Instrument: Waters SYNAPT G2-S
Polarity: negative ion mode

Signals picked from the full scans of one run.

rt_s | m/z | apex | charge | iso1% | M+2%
814 | 245.066 | 5.0e2 | - | - | -
814 | 162.933 | 3.7e2 | - | - | -
818 | 240.909 | 1.3e3 | - | - | -
818 | 224.062 | 1.2e3 | - | - | -
818 | 246.074 | 9.0e2 | - | - | -
818 | 135.902 | 7.9e2 | - | - | -
818 | 238.077 | 5.3e2 | - | - | -
818 | 326.903 | 5.0e2 | - | - | -
818 | 342.824 | 3.5e2 | - | - | -
818 | 231.872 | 2.9e2 | - | - | -
818 | 311.833 | 2.9e2 | - | - | -
818 | 274.858 | 2.1e2 | - | - | -
823 | 167.918 | 1.3e3 | - | - | -
823 | 365.885 | 1.1e3 | - | - | -
823 | 150.915 | 1.1e3 | - | - | -
823 | 263.865 | 9.6e2 | - | - | -
823 | 323.855 | 9.3e2 | - | - | -
823 | 418.843 | 6.5e2 | - | - | -
823 | 166.910 | 6.2e2 | - | - | -
823 | 233.930 | 6.2e2 | - | - | -
823 | 217.861 | 6.1e2 | - | - | -
823 | 225.897 | 5.7e2 | - | - | -
823 | 714.062 | 5.0e2 | - | - | -
823 | 407.813 | 4.4e2 | - | - | -
823 | 443.830 | 4.3e2 | - | - | -
823 | 339.827 | 3.9e2 | - | - | -
823 | 489.829 | 3.7e2 | - | - | -
823 | 445.827 | 2.8e2 | - | - | -
823 | 379.820 | 2.6e2 | - | - | -
823 | 187.883 | 2.4e2 | - | - | -
823 | 437.845 | 2.0e2 | - | - | -
826 | 307.855 | 1.3e3 | - | - | -
826 | 218.868 | 9.1e2 | - | - | -
826 | 163.941 | 8.6e2 | - | - | -
826 | 161.926 | 8.5e2 | - | - | -
826 | 350.857 | 8.0e2 | - | - | -
826 | 294.829 | 7.7e2 | - | - | -
826 | 482.809 | 7.1e2 | - | - | -
826 | 618.784 | 6.3e2 | - | - | -
826 | 117.936 | 5.9e2 | - | - | -
826 | 391.841 | 5.8e2 | - | - | -
826 | 427.856 | 5.7e2 | - | - | -
826 | 191.935 | 5.7e2 | - | - | -
826 | 605.752 | 4.6e2 | - | - | -
826 | 247.893 | 4.0e2 | - | - | -
826 | 410.810 | 3.8e2 | - | - | -
826 | 148.900 | 3.6e2 | - | - | -
826 | 137.899 | 3.3e2 | - | - | -
826 | 410.782 | 3.0e2 | - | - | -
826 | 595.805 | 2.9e2 | - | - | -
826 | 469.782 | 2.8e2 | - | - | -
826 | 267.897 | 2.6e2 | - | - | -
826 | 369.861 | 2.3e2 | - | - | -
826 | 168.918 | 2.2e2 | - | - | -
826 | 203.904 | 2.1e2 | - | - | -
826 | 678.757 | 2.0e2 | - | - | -
826 | 473.757 | 1.7e2 | - | - | -
826 | 491.803 | 1.5e2 | - | - | -
829 | 291.883 | 9.6e2 | - | - | -
829 | 211.908 | 8.1e2 | - | - | -
829 | 206.972 | 6.5e2 | - | - | -
829 | 395.779 | 5.8e2 | - | - | -
829 | 556.810 | 5.7e2 | - | - | -
829 | 354.834 | 4.9e2 | - | - | -
829 | 574.759 | 4.9e2 | - | - | -
829 | 359.871 | 4.8e2 | - | - | -
829 | 531.754 | 4.5e2 | - | - | -
829 | 388.800 | 4.3e2 | - | - | -
829 | 279.856 | 4.2e2 | - | - | -
829 | 375.841 | 4.2e2 | - | - | -
829 | 428.794 | 4.2e2 | - | - | -
829 | 624.801 | 3.9e2 | - | - | -
829 | 285.907 | 3.6e2 | - | - | -
829 | 193.917 | 3.4e2 | - | - | -
829 | 188.934 | 3.0e2 | - | - | -
829 | 250.839 | 3.0e2 | - | - | -
829 | 197.911 | 2.9e2 | - | - | -
829 | 507.871 | 2.8e2 | - | - | -
829 | 260.863 | 2.8e2 | - | - | -
829 | 673.736 | 2.8e2 | - | - | -
829 | 358.824 | 2.8e2 | - | - | -
829 | 263.102 | 2.6e2 | - | - | -
829 | 776.634 | 2.4e2 | - | - | -
829 | 165.902 | 1.8e2 | - | - | -
829 | 644.741 | 1.6e2 | - | - | -
829 | 245.881 | 1.4e2 | - | - | -
834 | 143.935 | 1.1e3 | - | - | -
834 | 278.852 | 8.7e2 | - | - | -
834 | 237.907 | 6.2e2 | - | - | -
834 | 495.738 | 5.9e2 | - | - | -
834 | 537.769 | 5.0e2 | - | - | -
834 | 463.767 | 4.1e2 | - | - | -
834 | 478.771 | 3.5e2 | - | - | -
834 | 506.774 | 3.1e2 | - | - | -
834 | 245.896 | 3.1e2 | - | - | -
834 | 426.796 | 3.0e2 | - | - | -
834 | 498.781 | 2.6e2 | - | - | -
834 | 560.789 | 2.6e2 | - | - | -
834 | 556.753 | 1.9e2 | - | - | -
838 | 492.804 | 1.1e3 | - | - | -
838 | 488.827 | 1.1e3 | - | - | -
838 | 385.870 | 2.8e2 | - | - | -
838 | 367.863 | 1.9e2 | - | - | -
838 | 486.833 | 1.9e2 | - | - | -
838 | 494.784 | 1.7e2 | - | - | -
838 | 340.829 | 1.3e2 | - | - | -
842 | 482.811 | 4.6e2 | - | - | -
842 | 196.913 | 3.4e2 | - | - | -
842 | 244.887 | 2.6e2 | - | - | -
842 | 197.902 | 2.4e2 | - | - | -
842 | 439.819 | 2.4e2 | - | - | -
842 | 456.790 | 2.3e2 | - | - | -
842 | 392.846 | 2.2e2 | - | - | -
842 | 387.829 | 1.9e2 | - | - | -
846 | 297.900 | 9.8e2 | - | - | -
846 | 241.899 | 5.1e2 | - | - | -
846 | 556.815 | 4.4e2 | - | - | -
846 | 273.889 | 2.8e2 | - | - | -
846 | 381.839 | 2.7e2 | - | - | -
846 | 559.787 | 2.1e2 | - | - | -
846 | 669.808 | 1.6e2 | - | - | -
850 | 718.748 | 1.4e2 | - | - | -
854 | 241.883 | 4.8e2 | - | - | -
854 | 241.905 | 4.3e2 | - | - | -
854 | 349.853 | 2.6e2 | - | - | -
854 | 421.812 | 2.5e2 | - | - | -
854 | 437.850 | 2.5e2 | - | - | -
854 | 398.859 | 1.8e2 | - | - | -
857 | 397.002 | 2.0e2 | - | - | -
862 | 258.916 | 2.1e2 | - | - | -
862 | 497.817 | 1.9e2 | - | - | -
862 | 413.829 | 1.2e2 | - | - | -
865 | 514.890 | 4.1e2 | - | - | -
870 | 330.876 | 1.6e2 | - | - | -
870 | 534.837 | 1.3e2 | - | - | -
